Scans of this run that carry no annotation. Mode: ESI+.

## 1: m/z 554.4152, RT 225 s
59.0668 12
169.0467 3
207.0320 5
267.0135 5
281.0558 2
355.0813 8
371.0977 19
453.2121 7
494.2707 2
554.4213 100

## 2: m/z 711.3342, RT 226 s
59.0625 3
59.0699 4
135.0638 3
197.0738 1
198.0816 1
427.0147 2
517.3514 100
538.0182 15
600.0473 11
616.0658 7
651.1512 1
711.3361 38

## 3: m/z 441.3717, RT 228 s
135.1161 17
231.2079 15
233.1908 7
279.1139 33
424.3429 91
441.3747 100

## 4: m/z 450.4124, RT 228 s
59.0639 5
113.0603 34
125.0580 8
126.0899 12
133.0823 6
151.0966 26
154.0876 18
167.0676 41
195.0348 15
281.0521 12
347.3151 20
347.3224 68
390.3330 21
415.3151 22
432.3623 100
433.3813 71
433.3979 15

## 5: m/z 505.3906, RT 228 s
59.0655 3
133.0820 12
177.1120 14
195.0374 30
196.0466 40
311.3041 6
341.3380 26
373.3133 21
447.3512 23
463.3645 100
496.8782 44

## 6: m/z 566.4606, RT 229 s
59.0628 1
104.1072 1
116.9660 4
119.9852 1
134.0267 3
184.0737 12
195.0355 19
196.0358 7
269.9510 1
311.2935 73
329.0101 3
329.0313 3
330.0115 11
354.0352 1
371.0526 11
371.0831 4
372.0564 39
372.0793 1
433.3752 5
464.3786 5
531.4019 3
548.3758 14
548.4044 4
549.3919 2
549.4369 25
566.4556 100

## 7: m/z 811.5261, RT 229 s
184.0715 6
185.0747 1
293.2121 1
311.1585 1
528.3772 1
529.2822 1
533.3515 1
558.1619 2
615.2386 1
616.1743 5
617.1808 39
627.4767 1
628.4517 2
628.4727 1
656.3217 1
670.4752 2
670.5082 1
695.4625 1
751.2645 1
751.4268 1
751.4705 1
752.4575 7
776.5099 1
793.5154 3
793.5405 3
793.5789 2
811.5349 100

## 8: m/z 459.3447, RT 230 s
95.0970 9
119.0848 14
137.1353 11
151.1471 4
167.0707 4
179.0700 4
207.2095 19
219.1102 19
231.1576 15
235.1325 10
247.1387 5
265.1598 11
303.2714 11
417.3413 56
426.3116 100
441.3712 47

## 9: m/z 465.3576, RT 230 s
121.1029 7
127.0421 4
137.0593 8
137.1312 5
139.0424 5
141.0565 8
147.0692 11
251.1588 14
293.2071 30
307.2554 4
344.0104 4
387.3230 4
405.2318 4
405.3372 39
405.3695 9
423.3504 52
447.3419 70
465.3568 100

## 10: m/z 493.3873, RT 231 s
123.0809 9
149.1344 39
153.0931 20
155.0717 50
195.0293 51
209.1185 47
363.3237 100
387.3591 48
405.3340 49
433.3704 17

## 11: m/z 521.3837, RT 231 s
59.0620 6
137.0626 6
141.0607 4
147.0838 2
155.0717 12
155.0847 8
167.0684 12
195.0343 7
303.2087 3
417.3929 10
433.3660 7
461.3614 40
503.4177 7
521.3820 100

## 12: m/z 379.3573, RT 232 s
55.0589 2
57.0739 2
71.0864 5
83.0881 1
99.0475 5
111.0806 11
119.0703 1
121.0285 1
143.1720 1
149.0229 31
149.0621 3
152.0408 4
195.0339 4
253.1962 3
296.0898 2
318.9829 5
319.1967 11
351.2378 4
361.3181 1
361.3503 8
379.3571 100

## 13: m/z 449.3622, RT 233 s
59.0633 13
116.9678 2
125.0678 14
188.0413 9
195.0349 12
273.0109 5
431.3525 10
449.3560 100

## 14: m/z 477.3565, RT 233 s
71.0832 16
97.1028 57
111.0836 20
133.0937 22
153.0548 24
167.1036 8
177.0842 26
181.0899 9
193.0866 18
195.0339 18
226.0433 29
235.1412 20
281.0427 43
281.1715 11
295.1972 55
365.2792 37
370.1298 49
379.3361 100
389.3524 13
399.3357 13
417.3343 46
421.3678 40
435.1534 27
435.1784 40
445.3660 41
459.3404 41
459.3635 69

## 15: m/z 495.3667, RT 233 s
139.0757 4
195.0410 14
219.1750 10
335.3494 6
379.3499 10
411.2742 10
417.3339 14
421.3678 10
431.3556 11
467.3804 15
467.3964 7
477.3517 22
477.3601 7
495.3643 100

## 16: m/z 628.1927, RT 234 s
73.0492 3
147.0647 2
149.0450 1
207.0317 6
223.0633 26
241.0752 3
266.9986 18
281.0516 18
285.0116 1
297.0818 9
299.0665 1
341.0166 16
353.9457 1
355.0696 85
359.0260 1
371.1008 100
389.1130 3
429.0887 16
445.1192 30
593.1592 8
611.1677 5
628.1942 46

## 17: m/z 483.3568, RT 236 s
59.0649 26
81.0751 2
363.2594 1
483.3547 100

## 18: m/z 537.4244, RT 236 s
59.0629 17
151.0391 7
153.0542 9
193.0835 3
282.0391 23
417.3380 49
432.3949 15
477.3622 100
519.3647 19
537.4279 32

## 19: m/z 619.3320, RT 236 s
116.9667 7
195.0357 100

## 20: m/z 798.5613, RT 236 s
184.0735 28
435.2736 2
453.3441 2
465.2939 4
477.3557 3
509.3763 1
532.2751 2
604.3528 3
613.4796 3
639.4831 3
639.5032 5
657.5074 7
657.5371 3
717.4851 2
738.2753 3
762.5227 7
780.5521 100
780.5934 7
796.0469 2

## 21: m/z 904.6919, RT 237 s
184.0736 6
209.1063 2
277.2107 3
293.2088 6
293.2265 2
463.2854 3
505.3538 4
516.3068 3
520.3661 3
543.3797 8
559.3632 6
559.4005 3
575.3491 3
577.3723 14
593.3575 3
603.5350 13
620.3882 14
624.5135 2
627.5311 4
629.4762 5
643.4833 2
702.4658 2
738.4191 3
752.4552 2
753.5081 5
804.6008 3
833.6151 4
835.5670 7
851.5759 8
868.5993 5
869.5779 21
873.3743 5
886.5281 13
886.5554 2
887.6478 10
904.6852 100

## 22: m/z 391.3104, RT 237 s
57.0758 2
71.0880 4
113.1310 3
116.9684 6
117.9773 2
121.0268 2
125.0735 1
135.0802 2
149.0232 100
167.0343 13
175.1448 1
195.0353 10
196.0392 7
197.0405 3
261.1450 2
261.1722 1
279.1588 6
373.0583 5
374.3157 4

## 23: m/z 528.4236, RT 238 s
59.0680 3
135.1250 3
155.1051 3
229.1376 6
229.1456 23
255.1561 4
339.2928 44
381.3354 7
387.3218 10
387.3676 7
405.3512 3
405.3765 13
423.3640 10
427.0086 20
465.3568 5
493.3538 33
493.3855 100
528.4241 18

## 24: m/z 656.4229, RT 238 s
116.9667 11
134.9751 4
151.0761 2
165.0900 8
167.0680 3
195.0347 83
195.0592 5
217.0170 6
265.1392 4
309.0495 2
392.2959 10
399.3654 5
403.3591 21
417.3296 3
417.3715 4
418.3335 11
427.3536 20
427.3695 4
444.3818 39
445.3657 52
461.3199 9
461.3396 2
462.3224 47
462.3918 71
466.5458 4
515.4095 1
583.2699 4
609.3854 21
620.4131 17
638.4180 5
639.3132 21
656.4199 100

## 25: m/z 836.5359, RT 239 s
135.1151 2
184.0727 3
367.2412 1
407.1894 2
495.4282 1
507.3740 1
521.3301 1
653.4857 7
777.4690 14
783.5313 1
793.4199 1
801.5542 2
801.6013 2
818.5103 2
836.5442 100

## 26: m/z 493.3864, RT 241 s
83.0888 17
97.0977 5
125.0936 15
133.1003 21
151.0767 23
153.1235 6
155.0744 23
163.0761 18
195.0337 13
238.9984 28
363.3246 90
370.0171 9
373.3689 18
387.3217 36
387.3550 18
391.3073 81
391.3615 54
405.3383 37
405.3713 100
405.3937 28
415.3177 9
415.3507 19
433.1635 19
433.2765 29
433.3317 14
433.3665 43
475.3611 30

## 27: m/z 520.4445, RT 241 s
59.0685 4
116.9688 8
116.9782 3
134.9791 5
195.0361 100
196.0372 19
196.0626 8
399.3582 6
427.3554 8
427.3802 2
445.3564 11
445.3655 2
461.3273 8
462.3994 24
502.3813 15
520.4487 46

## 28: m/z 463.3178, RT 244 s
57.0740 3
117.0687 1
137.0585 3
151.0739 6
152.0781 4
156.0649 6
157.0725 2
165.0910 9
166.0896 14
167.0893 6
175.0750 2
176.0779 1
177.0937 2
178.0898 3
188.0867 2
189.0877 3
194.1298 1
195.0477 2
203.1046 7
204.1100 10
206.1208 3
231.1394 2
232.1474 3
245.1597 1
273.1928 3
404.3622 2
410.3552 2
427.3498 3
428.3508 10
428.3651 12
443.9854 2
444.3837 3
445.3871 100
446.1188 2
446.3597 8
463.3150 32

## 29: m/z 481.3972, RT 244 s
59.0623 19
156.0625 86
421.3362 90
423.2828 30
445.3632 23
446.3861 100
463.3218 8
463.3537 31
463.4019 55
464.3797 31
481.3967 40

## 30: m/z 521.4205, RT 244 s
59.0632 15
195.0369 50
443.3532 28
446.3625 19
461.3584 33
461.3833 19
461.3935 100
503.4007 10

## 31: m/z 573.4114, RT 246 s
59.0650 5
116.9673 6
195.0345 18
345.1401 3
379.3858 3
453.1888 6
513.3118 3
555.3075 2
556.4440 3
573.4058 100

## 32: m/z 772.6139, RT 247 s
184.0727 21
257.1856 3
293.2118 6
313.2710 3
373.2515 2
389.2477 2
491.3691 6
531.4066 9
597.4904 7
613.4781 13
613.5153 4
631.4903 100
654.4099 12
712.3544 3
736.4738 3
736.5365 3
737.5077 3
738.5211 9
754.5069 23
754.5433 5
755.4984 3
755.5721 7
770.0766 11
772.6050 91

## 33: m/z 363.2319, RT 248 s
81.0721 8
85.1042 1
116.9678 5
137.1321 5
137.1420 3
149.0573 11
178.0766 2
195.0358 21
212.0847 4
227.1059 100
227.1261 7
363.2323 81

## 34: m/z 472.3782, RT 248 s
151.0830 16
165.0912 26
178.0879 3
189.1338 12
203.1024 6
203.1140 6
371.2144 12
437.3449 9
444.3733 18
444.3938 13
472.3798 100

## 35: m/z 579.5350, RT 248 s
59.0624 3
71.0890 1
81.0763 1
85.1048 1
101.0702 2
101.1141 2
137.1313 1
195.0378 2
235.2439 1
253.2544 2
293.2130 1
321.2415 1
385.2144 1
420.3484 3
461.3571 4
479.3804 6
480.3706 4
480.3934 4
519.1544 3
544.3936 1
561.4433 2
561.4631 2
579.5344 100

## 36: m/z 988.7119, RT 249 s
227.1288 1
275.2020 1
277.2221 2
293.2096 7
351.2388 1
367.2470 1
505.3593 1
521.3491 1
543.3655 1
545.3746 1
625.4553 3
641.4401 2
643.4553 18
659.4531 15
661.4724 1
713.4618 1
795.5774 1
797.5652 2
811.5294 1
811.5741 1
813.5504 1
815.5695 1
819.5923 3
829.5303 6
829.5567 5
837.5811 3
837.6110 1
839.5718 1
853.5740 2
907.6738 1
917.6469 3
928.5959 1
935.6608 28
953.6676 17
970.6786 1
988.7062 100

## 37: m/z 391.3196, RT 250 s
57.0759 3
71.0869 2
113.1322 2
116.9674 4
117.9720 3
121.0280 2
125.0702 7
125.0822 2
135.0779 1
149.0230 100
167.0339 11
195.0339 9
196.0379 4
197.0385 5
261.1472 3
279.1587 9
331.0364 1
373.0629 4

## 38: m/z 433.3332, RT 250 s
57.0734 2
84.0836 1
97.1027 1
111.0406 1
116.9679 3
123.1175 3
163.0781 5
166.0766 2
167.0682 3
179.0728 2
183.0626 2
195.0328 25
196.0368 3
209.0817 4
217.0146 2
237.0897 7
238.0927 8
238.9996 7
239.0933 3
239.1511 5
245.0044 2
293.1780 1
303.1964 3
317.2129 1
391.3199 1
391.3492 2
400.9807 1
415.3574 6
416.3517 6
433.3392 100

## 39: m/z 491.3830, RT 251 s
59.0652 15
153.0552 27
165.0878 9
195.0367 16
385.3365 18
431.3319 14
491.3768 100

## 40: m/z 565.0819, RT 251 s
116.9690 2
195.0354 26
268.9480 2
295.0038 2
310.9976 5
329.0080 16
353.0442 3
371.0544 100
565.0833 7

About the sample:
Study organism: Homo sapiens/Rattus norvegicus
Run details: method: QTOF positive mode
Data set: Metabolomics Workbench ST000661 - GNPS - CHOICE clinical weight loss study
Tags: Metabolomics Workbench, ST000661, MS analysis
